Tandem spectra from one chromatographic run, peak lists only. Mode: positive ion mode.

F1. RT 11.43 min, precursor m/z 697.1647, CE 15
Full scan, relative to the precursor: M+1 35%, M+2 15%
# >25%
697.158,697.173
# 5-25%
129.101,149.024,150.065,156.081,164.928,164.933,180.086,186.914,207.068,215.031,220.950,232.962,237.074,288.861,318.936,328.853,342.093,352.039,385.086,414.946,433.986,436.934,437.250,535.941,539.757,550.322,562.993,566.858,593.256,600.979,621.911,652.917,656.626,667.813

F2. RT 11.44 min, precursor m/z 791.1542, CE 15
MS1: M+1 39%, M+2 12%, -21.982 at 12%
# >25%
791.153
# 5-25%
198.974,216.986
# <5%
124.938,142.949,180.903,199.980,207.066,216.980,752.633

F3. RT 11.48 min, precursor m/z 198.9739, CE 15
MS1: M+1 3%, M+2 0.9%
# >25%
100.130,105.068,107.062,108.986,109.039,116.939,117.973,120.013,122.960,123.055,125.029,125.866,126.127,128.984,131.900,134.940,138.998,139.101,141.018,143.172,146.069,149.846,150.001,154.100,154.131,160.196,160.207,163.959,169.933,179.178,183.090,183.135,184.091,184.901,187.026,189.097

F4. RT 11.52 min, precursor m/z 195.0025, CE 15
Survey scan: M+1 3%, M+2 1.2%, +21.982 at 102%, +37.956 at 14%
# >25%
107.024,107.050,121.101,122.061,138.088,141.072,142.080,149.072,153.064,154.076,156.966,168.079,180.076,195.004

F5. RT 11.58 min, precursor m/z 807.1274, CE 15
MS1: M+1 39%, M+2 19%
# >25%
807.128
# <5%
129.102,149.021,193.048,215.016,237.075,301.145,338.141,362.033,385.092,461.062,461.087,473.277,508.891,511.188,530.280,567.248,589.650,629.318,653.767,664.988,698.624,713.043,725.220,730.822,739.798,748.095,757.686,766.031,773.300,780.261,790.631,794.059,798.903,802.413,802.988

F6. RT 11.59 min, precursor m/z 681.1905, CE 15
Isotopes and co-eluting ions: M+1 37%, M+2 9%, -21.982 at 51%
# >25%
681.191
# 5-25%
341.017,599.111
# <5%
130.051,147.065,149.025,153.067,180.997,193.051,207.030,221.081,221.088,231.043,250.089,266.997,267.003,281.053,324.991,355.069,400.983,429.087,554.106,562.310,600.109,600.123,665.179,675.682

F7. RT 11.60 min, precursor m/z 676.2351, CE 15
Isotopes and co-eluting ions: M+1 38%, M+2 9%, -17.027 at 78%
# >25%
149.024,193.049,301.142,341.065,385.090,659.208
# 5-25%
109.101,121.029,150.029,194.051,257.115,386.094,493.186,533.103,641.199,660.206,660.220
# <5%
150.023,302.147,313.073,342.062,342.071,387.097,493.176,533.119,534.103,642.203,661.211

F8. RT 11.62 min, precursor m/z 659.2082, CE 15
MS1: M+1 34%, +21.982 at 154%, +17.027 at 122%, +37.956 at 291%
# >25%
149.023,193.049,237.075,659.207
# 5-25%
109.102,121.029,150.027,257.116,341.065,385.085,385.097,386.095
# <5%
109.099,122.030,194.052,301.137,342.066,429.120,430.123,467.169,493.187,533.097,533.110,534.114,653.276

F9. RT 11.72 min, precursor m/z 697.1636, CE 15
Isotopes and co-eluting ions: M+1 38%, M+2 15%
# >25%
156.015,164.930,352.060,390.002,454.008,697.154
# 5-25%
142.949,157.017,223.261,256.977,257.964,275.080,278.959,368.019,368.026,369.023,391.001,391.013,435.991,467.176,625.129,638.044,697.173
# <5%
137.047,156.038,193.049,214.005,238.977,287.006,334.052,350.005,353.066,354.070,436.000,466.046,672.114

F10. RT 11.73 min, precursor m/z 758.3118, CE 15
# >25%
149.024,193.050,221.085,281.050,301.141,341.018,341.063,457.154,467.168,661.165,741.287
# 5-25%
109.101,147.065,149.045,194.055,207.031,257.116,266.996,282.048,282.054,283.048,326.965,342.023,343.019,355.067,423.139,429.086,468.168,504.104,549.114,559.219,661.181,662.171,723.266,742.282,742.295

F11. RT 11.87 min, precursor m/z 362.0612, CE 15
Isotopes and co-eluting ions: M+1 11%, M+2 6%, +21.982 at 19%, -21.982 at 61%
# >25%
143.029,143.033,152.032,177.062,221.049,244.076,251.065,296.083,305.085
# 5-25%
108.044,113.111,123.053,124.035,136.064,149.022,150.076,158.058,167.041,167.048,184.089,187.047,195.076,203.043,216.113,218.058,221.055,223.068,244.083,250.088,275.072,278.078,279.056,287.027,297.086,303.122,304.779

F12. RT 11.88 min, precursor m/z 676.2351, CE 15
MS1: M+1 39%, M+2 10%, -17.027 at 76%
# >25%
149.024,193.049,301.141,341.065,385.090,659.209,660.211
# 5-25%
109.102,121.030,150.026,194.053,257.115,302.145,386.095,493.182,533.093,533.104,533.114,641.199,661.212
# <5%
200.934,239.107,257.120,314.962,325.071,330.060,334.032,342.066,394.927,418.118,432.008,449.156,493.193,494.182,534.112,642.206

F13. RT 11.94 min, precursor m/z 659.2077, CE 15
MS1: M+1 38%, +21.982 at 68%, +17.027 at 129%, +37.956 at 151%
# >25%
149.023,193.049,659.209
# 5-25%
109.101,121.028,150.026,194.053,237.073,257.119,341.064,385.089,533.108
# <5%
237.079,239.105,257.112,297.040,301.138,301.146,313.070,325.069,342.063,342.070,429.116,449.158,467.165,493.184,533.091,534.099

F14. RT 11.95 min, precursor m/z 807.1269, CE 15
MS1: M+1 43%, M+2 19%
# >25%
807.126
# 5-25%
149.024,184.074
# <5%
110.072,121.029,130.053,141.069,170.095,183.150,193.048,199.110,212.951,215.033,230.965,301.140,372.180,380.108,461.054,461.076,537.268,563.234,579.106,607.316,632.738,651.844,658.023,672.679,719.709,750.138,770.366,777.029,778.870,782.746,784.356,786.422,791.269

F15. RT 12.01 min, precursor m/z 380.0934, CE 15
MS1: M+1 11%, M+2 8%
# >25%
149.025,164.929,184.076,185.074,380.094
# 5-25%
107.049,121.025,123.077,137.035,142.086,144.013,146.056,147.091,148.055,155.073,155.080,164.935,170.061,178.058,178.076,182.044,185.098,186.107,193.053,201.112,206.082,213.106,219.072,221.145,249.068,260.056,266.873,280.115,293.332,321.182,351.191

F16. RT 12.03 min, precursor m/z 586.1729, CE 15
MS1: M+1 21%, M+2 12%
# >25%
180.088,259.111,444.211,462.223
# 5-25%
127.032,130.051,151.062,157.043,165.063,181.089,185.099,186.106,213.123,225.010,259.102,273.085,332.157,385.135,403.155,444.198,445.208,462.214,463.223,464.216,542.184,543.190,586.173
# <5%
107.024,136.062,152.055,184.088,184.094,217.071,388.136,543.173,544.185

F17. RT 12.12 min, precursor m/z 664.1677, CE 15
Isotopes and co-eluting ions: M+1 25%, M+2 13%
# >25%
293.098,437.150,566.192
# 5-25%
131.045,142.086,177.033,184.097,231.043,259.110,261.126,288.064,438.153,439.148,535.126,548.181,567.195,568.190,664.168
# <5%
114.037,130.032,130.050,159.059,181.060,185.038,213.123,294.100,295.094,325.098,335.082,419.139,491.160,503.159,536.128,589.136

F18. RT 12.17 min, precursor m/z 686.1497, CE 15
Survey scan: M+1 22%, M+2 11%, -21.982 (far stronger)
# >25%
315.079,413.056,459.131,557.108,588.172,686.149
# 5-25%
259.019,278.074,285.069,288.062,316.083,333.091,347.080,403.069,429.122,460.134,461.131,476.121,477.144,558.111,570.162,589.174,668.137
# <5%
296.087,357.065,402.112,404.070,414.057,430.129,477.131,543.150,559.102,559.111,590.170,606.187,669.138

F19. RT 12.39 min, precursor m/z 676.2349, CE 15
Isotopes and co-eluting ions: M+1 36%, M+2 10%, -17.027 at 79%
# >25%
149.024,193.049,301.142,341.065,385.090,659.209,660.213
# 5-25%
109.101,121.029,150.028,186.106,194.053,257.116,302.143,342.068,386.093,493.183,533.105,534.106,641.199,661.216
# <5%
122.032,239.104,494.183,642.200

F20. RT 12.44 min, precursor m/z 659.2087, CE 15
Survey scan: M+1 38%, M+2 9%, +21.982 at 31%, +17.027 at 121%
# >25%
149.024,193.049,341.063,659.208
# 5-25%
109.101,121.029,150.027,237.074,257.117,301.141,385.082,385.093,533.103
# <5%
194.052,194.058,342.071,386.091,467.167,493.181

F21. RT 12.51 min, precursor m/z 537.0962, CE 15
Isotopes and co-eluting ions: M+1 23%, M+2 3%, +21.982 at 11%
# >25%
136.062
# 5-25%
261.128,293.098,410.026,428.037,437.152,507.999
# <5%
114.038,119.035,130.036,130.050,131.045,137.064,140.017,142.087,155.044,159.059,177.034,181.047,181.064,184.096,185.040,192.042,231.044,281.051,292.089,294.099,335.083,341.094,438.145,438.156,439.147

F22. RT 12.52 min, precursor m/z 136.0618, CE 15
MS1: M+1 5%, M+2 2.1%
# >25%
119.034,136.059,136.063

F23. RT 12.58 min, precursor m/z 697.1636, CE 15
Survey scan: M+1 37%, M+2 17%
# >25%
136.062,428.036
# 5-25%
137.063,312.049,330.058,697.164
# <5%
189.026,193.049,243.040,246.912,249.886,298.082,315.105,341.080,345.956,347.071,348.066,348.074,349.109,355.077,381.705,384.020,384.034,390.991,392.986,417.710,463.245,493.228,510.267,577.128,625.971,646.023,669.919,680.124,689.820,692.637

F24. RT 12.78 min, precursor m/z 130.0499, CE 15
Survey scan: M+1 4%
# >25%
103.323,112.165,128.045

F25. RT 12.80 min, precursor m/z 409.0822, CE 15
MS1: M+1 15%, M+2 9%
# >25%
185.038,231.042
# 5-25%
139.034,155.082,186.042,232.046,233.040
# <5%
100.076,107.061,113.014,129.065,135.053,141.065,153.066,159.024,181.060,186.035,187.054,199.068,199.074,288.191,289.191

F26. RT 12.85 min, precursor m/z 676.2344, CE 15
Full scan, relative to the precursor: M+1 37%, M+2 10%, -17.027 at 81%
# >25%
149.023,193.049,301.143,341.063,385.089,659.209,660.212
# 5-25%
109.101,121.028,150.026,194.052,257.116,302.144,342.068,386.091,493.181,533.104,641.198,661.214
# <5%
230.195,239.107,297.036,386.101,534.109,642.200

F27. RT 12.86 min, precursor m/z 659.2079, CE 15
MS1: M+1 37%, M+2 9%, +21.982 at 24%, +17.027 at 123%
# >25%
149.023,193.049,341.064,659.207
# 5-25%
109.101,121.028,150.026,194.052,237.076,257.115,301.141,385.091,533.104
# <5%
139.041,297.040,301.147,313.072,325.068,342.066,386.090,467.173,493.181,534.102,534.114

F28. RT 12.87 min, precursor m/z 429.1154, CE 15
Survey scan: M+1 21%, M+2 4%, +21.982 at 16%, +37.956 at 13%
# >25%
149.023,193.049,237.075,341.065,385.090,429.115
# 5-25%
121.028,136.062,150.027,194.052,313.069,342.065,386.096
# <5%
137.067,139.039,175.037,225.053,238.079,269.044,281.100,297.038,325.068,386.087

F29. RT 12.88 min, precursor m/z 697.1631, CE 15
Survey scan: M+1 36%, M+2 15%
# >25%
136.060,193.054,608.014,697.160
# 5-25%
112.088,123.941,126.070,149.026,155.079,166.993,177.035,212.136,221.086,221.107,230.093,237.076,242.222,255.151,256.093,268.061,269.035,325.063,327.184,330.056,333.171,428.029,429.110,488.677,520.131,577.133,586.729,594.256,602.752,647.028,654.331,695.343

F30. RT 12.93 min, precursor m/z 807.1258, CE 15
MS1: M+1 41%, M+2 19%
# >25%
807.125
# 5-25%
149.020,193.051,277.306,559.956,702.830,781.588
# <5%
136.062,149.063,155.082,171.040,183.110,199.072,199.203,207.114,209.093,226.154,338.213,341.066,667.930,672.812,677.762,685.832,720.861,725.047,735.059,737.522,748.350,763.709,785.935,789.910,796.654,799.016,800.662,801.631,803.292

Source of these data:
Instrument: Waters SYNAPT G2-S
